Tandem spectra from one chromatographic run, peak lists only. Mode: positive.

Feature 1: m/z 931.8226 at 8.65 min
Mass | int
:--- | :---
277.217 | 49
489.358 | 24
491.373 | 51
492.377 | 59
493.390 | 37
494.390 | 41
531.405 | 45
532.406 | 63
533.419 | 39
534.423 | 44
575.502 | 27
576.503 | 46
577.513 | 27
578.523 | 35
590.488 | 22
601.519 | 164
602.521 | 371
604.538 | 28
613.482 | 183
614.484 | 384
615.497 | 117
616.500 | 275
632.493 | 29
639.493 | 29
640.497 | 54
756.618 | 29
771.611 | 46
772.613 | 237
774.631 | 27
782.632 | 32
796.649 | 106
814.663 | 28
878.728 | 329
896.740 | 999
913.761 | 35
914.744 | 61

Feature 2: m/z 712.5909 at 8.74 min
Mass | int
:--- | :---
135.115 | 24
147.117 | 29
149.131 | 24
161.132 | 35
175.148 | 21
215.177 | 20
229.194 | 21
243.211 | 31
273.258 | 24
277.215 | 38
287.269 | 20
295.226 | 130
344.251 | 21
367.335 | 32
369.350 | 678
383.366 | 999
645.561 | 67
663.569 | 85
677.583 | 260

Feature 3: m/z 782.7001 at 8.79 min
Mass | int
:--- | :---
60.083 | 8
88.114 | 11
100.112 | 6
102.128 | 254
103.131 | 13
184.072 | 51
369.350 | 30
397.381 | 45
480.365 | 6
481.383 | 9
509.407 | 8
747.590 | 14
747.621 | 6
765.553 | 12
765.641 | 13
780.184 | 8
782.695 | 999

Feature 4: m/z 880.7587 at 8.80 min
Mass | int
:--- | :---
200.237 | 11
277.215 | 39
313.275 | 14
467.369 | 26
507.401 | 38
549.742 | 12
551.500 | 277
561.455 | 11
561.492 | 13
571.470 | 10
589.478 | 486
607.486 | 20
721.591 | 150
762.655 | 11
827.707 | 48
845.717 | 286
862.743 | 16
863.680 | 18
863.719 | 11
880.752 | 999

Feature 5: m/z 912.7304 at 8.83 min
Mass | int
:--- | :---
597.485 | 131
599.500 | 61
859.716 | 23
877.727 | 895
912.740 | 999

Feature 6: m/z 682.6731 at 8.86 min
Mass | int
:--- | :---
264.267 | 31
265.257 | 15
278.276 | 13
282.279 | 34
293.209 | 12
300.286 | 31
310.315 | 15
318.301 | 27
346.343 | 16
369.351 | 77
370.354 | 43
372.364 | 15
382.401 | 26
383.313 | 47
409.327 | 55
497.265 | 13
552.326 | 12
577.513 | 82
609.393 | 14
628.649 | 13
646.644 | 65
647.614 | 17
664.655 | 456
665.468 | 62
665.577 | 33
682.665 | 999

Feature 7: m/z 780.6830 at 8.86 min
Mass | int
:--- | :---
88.113 | 18
100.113 | 14
102.129 | 181
184.073 | 5
351.179 | 9
369.352 | 56
395.237 | 9
479.366 | 10
481.381 | 7
493.351 | 8
685.558 | 8
744.590 | 11
745.600 | 15
745.629 | 27
780.675 | 999

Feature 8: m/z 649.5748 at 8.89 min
Mass | int
:--- | :---
88.115 | 39
133.098 | 48
135.112 | 57
161.095 | 99
162.100 | 53
203.105 | 125
204.107 | 123
258.273 | 45
259.248 | 38
259.281 | 56
263.195 | 151
263.256 | 91
264.265 | 57
282.277 | 59
369.350 | 785
370.355 | 999
383.227 | 41
473.398 | 173
474.395 | 422
502.464 | 63
529.454 | 75
529.471 | 81
530.464 | 624
546.451 | 147
547.482 | 49
552.473 | 55
562.399 | 564
613.599 | 52
614.496 | 69
614.586 | 136
614.611 | 318
631.608 | 53
632.547 | 640
632.628 | 164
632.658 | 53
647.542 | 36

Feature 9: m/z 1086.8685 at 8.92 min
Mass | int
:--- | :---
200.237 | 48
243.219 | 24
293.212 | 150
311.220 | 237
369.351 | 947
370.346 | 69
383.333 | 21
391.291 | 71
575.513 | 23
577.506 | 45
601.508 | 23
651.625 | 24
679.533 | 32
679.569 | 291
694.329 | 31
695.560 | 25
695.594 | 67
696.590 | 999
703.558 | 37
770.509 | 22
879.754 | 63
892.736 | 28
968.734 | 29
1026.735 | 38
1033.789 | 76
1051.606 | 23
1051.867 | 53
1068.760 | 85
1068.960 | 49
1069.762 | 72
1069.814 | 31
1069.865 | 38

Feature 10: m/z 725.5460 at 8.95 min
Mass | int
:--- | :---
135.117 | 10
147.118 | 8
161.132 | 12
191.179 | 10
205.196 | 9
215.181 | 8
243.214 | 18
244.210 | 9
260.246 | 13
287.276 | 9
293.203 | 12
301.218 | 18
303.232 | 20
319.228 | 16
320.228 | 13
321.240 | 20
322.241 | 16
357.202 | 54
367.337 | 9
369.350 | 298
370.353 | 370
371.350 | 9
372.370 | 16
396.371 | 17
397.376 | 13
398.383 | 17
554.471 | 9
568.484 | 10
672.583 | 17
690.586 | 73
707.605 | 9
708.604 | 59
725.545 | 999

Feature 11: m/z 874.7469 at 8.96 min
Mass | int
:--- | :---
261.222 | 24
369.358 | 32
559.474 | 52
561.484 | 80
563.504 | 26
575.473 | 23
576.470 | 23
577.501 | 24
578.528 | 26
583.466 | 30
597.485 | 105
787.610 | 76
821.691 | 27
839.708 | 999
857.710 | 40
874.736 | 781

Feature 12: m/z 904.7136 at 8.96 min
Mass | int
:--- | :---
293.211 | 181
577.518 | 524
605.475 | 827
613.480 | 20
631.491 | 999
869.719 | 96
887.730 | 270

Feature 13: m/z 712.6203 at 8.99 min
Mass | int
:--- | :---
175.147 | 24
203.181 | 22
243.208 | 25
257.231 | 20
295.224 | 27
313.228 | 21
369.352 | 65
383.367 | 999
384.329 | 20
384.369 | 122
385.374 | 96
577.494 | 23
659.564 | 38
677.586 | 132
695.571 | 31

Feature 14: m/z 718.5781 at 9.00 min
Mass | int
:--- | :---
147.117 | 21
161.135 | 37
203.181 | 21
219.211 | 23
243.214 | 27
297.259 | 38
333.204 | 102
369.350 | 995
379.332 | 20
381.352 | 177
384.369 | 25
536.443 | 22
658.526 | 20
683.578 | 80
701.550 | 199
718.580 | 999

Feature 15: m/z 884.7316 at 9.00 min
Mass | int
:--- | :---
219.175 | 27
277.215 | 104
573.486 | 218
575.500 | 126
577.515 | 24
585.449 | 36
587.464 | 181
589.480 | 138
611.464 | 250
613.478 | 234
849.689 | 40
867.705 | 999
884.726 | 653

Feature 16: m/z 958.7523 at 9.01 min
Mass | int
:--- | :---
88.114 | 146
369.352 | 98
561.451 | 47
575.503 | 52
577.513 | 187
578.523 | 111
579.521 | 107
599.505 | 71
601.514 | 106
603.532 | 225
604.534 | 57
605.541 | 130
613.482 | 141
615.503 | 85
623.499 | 115
629.548 | 176
637.477 | 132
639.494 | 94
640.501 | 51
641.510 | 328
642.516 | 40
643.526 | 93
658.509 | 42
659.516 | 94
661.480 | 70
661.525 | 48
666.519 | 54
667.523 | 164
783.642 | 47
799.633 | 129
823.671 | 50
905.753 | 469
923.764 | 999
940.792 | 41
941.722 | 630
955.719 | 40

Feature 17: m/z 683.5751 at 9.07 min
Mass | int
:--- | :---
135.116 | 41
147.117 | 50
149.131 | 58
159.118 | 57
161.134 | 75
163.149 | 34
173.135 | 39
213.163 | 51
229.198 | 62
247.243 | 51
257.230 | 39
261.273 | 45
264.272 | 91
279.229 | 39
297.257 | 127
303.233 | 133
311.273 | 55
313.292 | 54
367.335 | 440
368.339 | 582
369.349 | 205
370.348 | 207
370.370 | 66
371.358 | 185
372.363 | 75
379.330 | 34
381.354 | 642
383.335 | 34
383.362 | 60
385.347 | 155
386.353 | 175
648.576 | 264
665.605 | 38
666.447 | 53
666.623 | 45
683.572 | 999

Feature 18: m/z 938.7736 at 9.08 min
Mass | int
:--- | :---
311.236 | 23
573.481 | 25
575.501 | 125
576.504 | 103
577.508 | 86
599.502 | 45
601.515 | 116
621.482 | 54
623.500 | 66
647.500 | 94
885.726 | 27
903.739 | 999
921.746 | 30
938.768 | 759

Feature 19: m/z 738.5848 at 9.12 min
Mass | int
:--- | :---
59.062 | 77
135.116 | 21
147.119 | 27
161.132 | 32
175.147 | 22
243.210 | 32
257.227 | 21
301.217 | 39
303.233 | 37
335.205 | 86
367.333 | 24
369.350 | 962
370.352 | 27
383.365 | 38
401.326 | 79
669.556 | 35
703.544 | 999
721.580 | 23

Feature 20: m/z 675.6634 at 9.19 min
Mass | int
:--- | :---
360.351 | 319
640.626 | 999
658.637 | 21
675.662 | 127

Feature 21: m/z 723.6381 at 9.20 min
Mass | int
:--- | :---
59.063 | 89
125.135 | 5
135.120 | 5
147.118 | 14
149.130 | 9
161.135 | 10
175.147 | 11
203.173 | 8
215.177 | 8
235.238 | 5
243.209 | 19
273.266 | 10
319.233 | 9
337.239 | 12
338.233 | 11
367.330 | 13
368.172 | 7
369.349 | 139
370.352 | 101
371.354 | 6
372.365 | 13
423.340 | 7
424.352 | 19
449.357 | 15
450.364 | 27
551.333 | 5
577.509 | 10
578.504 | 6
578.525 | 37
688.571 | 19
688.587 | 11
705.620 | 14
706.515 | 8
706.566 | 15
706.594 | 17
723.631 | 999

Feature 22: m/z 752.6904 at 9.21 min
Mass | int
:--- | :---
88.113 | 303
301.213 | 11
369.350 | 16
383.321 | 6
383.362 | 8
397.383 | 34
398.382 | 13
717.540 | 11
717.591 | 13
734.489 | 7
752.686 | 999

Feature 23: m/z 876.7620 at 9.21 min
Mass | int
:--- | :---
261.219 | 40
369.347 | 73
559.472 | 104
563.499 | 198
573.486 | 46
577.479 | 25
577.519 | 39
585.483 | 88
599.504 | 125
603.484 | 35
603.514 | 22
616.496 | 52
617.495 | 28
789.625 | 20
823.703 | 52
823.732 | 40
841.726 | 999
858.649 | 24
859.722 | 169
876.753 | 901

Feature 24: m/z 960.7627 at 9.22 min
Mass | int
:--- | :---
88.113 | 76
277.216 | 36
369.347 | 53
521.413 | 47
561.447 | 71
577.519 | 66
578.517 | 51
579.527 | 58
587.501 | 29
599.500 | 87
601.516 | 359
603.534 | 152
604.533 | 27
605.538 | 37
606.550 | 61
607.552 | 53
613.483 | 57
615.495 | 276
625.516 | 156
629.468 | 40
631.560 | 209
639.494 | 126
641.505 | 68
643.525 | 287
661.483 | 197
663.492 | 94
669.531 | 60
687.496 | 58
801.661 | 142
855.726 | 33
907.767 | 195
911.726 | 60
918.720 | 29
925.722 | 58
925.778 | 526
943.730 | 999

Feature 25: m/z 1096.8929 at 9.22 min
Mass | int
:--- | :---
303.231 | 83
367.333 | 100
369.351 | 999
391.284 | 109
671.572 | 541
688.599 | 32
706.610 | 406
1096.885 | 265

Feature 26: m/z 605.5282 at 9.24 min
Mass | int
:--- | :---
81.071 | 12
85.100 | 16
95.081 | 20
107.084 | 23
109.099 | 12
131.087 | 14
133.105 | 36
135.116 | 10
137.133 | 17
147.120 | 25
149.099 | 14
163.150 | 23
177.165 | 16
189.170 | 16
201.168 | 36
213.125 | 13
236.848 | 18
237.186 | 65
285.228 | 15
289.220 | 20
293.211 | 20
303.234 | 31
317.250 | 51
329.253 | 21
343.265 | 44
369.352 | 380
371.286 | 17
437.337 | 12
465.305 | 13
477.369 | 19
493.421 | 13
569.409 | 42
569.444 | 63
587.431 | 36
587.455 | 36
605.526 | 999

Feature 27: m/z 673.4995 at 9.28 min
Mass | int
:--- | :---
135.116 | 33
147.117 | 44
148.120 | 25
149.132 | 24
161.132 | 43
162.135 | 30
175.148 | 24
243.210 | 24
244.215 | 27
259.239 | 23
288.276 | 21
303.232 | 68
304.234 | 71
305.238 | 38
367.337 | 28
368.337 | 55
369.350 | 517
370.354 | 999
371.357 | 665
638.611 | 86

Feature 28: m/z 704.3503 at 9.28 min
Mass | int
:--- | :---
147.117 | 21
161.131 | 35
243.208 | 26
283.205 | 23
301.216 | 67
319.225 | 306
365.315 | 25
369.350 | 999
370.354 | 45
383.332 | 80
669.556 | 24
687.567 | 419

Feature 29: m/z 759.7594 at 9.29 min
Mass | int
:--- | :---
102.128 | 999
184.073 | 281
185.073 | 35
369.345 | 34
370.353 | 22
759.755 | 730

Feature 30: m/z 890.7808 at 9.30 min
Mass | int
:--- | :---
243.210 | 44
261.221 | 155
313.273 | 23
317.247 | 32
339.288 | 21
573.485 | 326
575.500 | 52
577.516 | 345
599.500 | 457
837.729 | 130
855.737 | 999
872.764 | 28
890.773 | 263

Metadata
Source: Rattus norvegicus
Study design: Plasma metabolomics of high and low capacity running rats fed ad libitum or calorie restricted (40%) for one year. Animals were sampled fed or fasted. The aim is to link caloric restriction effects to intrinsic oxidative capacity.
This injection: feeding state: Fast; time: 52 weeks of diet; material: plasma; genotype: low capacity runner; treatment: ad libitum feeding; method: reversed phase LC-QTOF
Title: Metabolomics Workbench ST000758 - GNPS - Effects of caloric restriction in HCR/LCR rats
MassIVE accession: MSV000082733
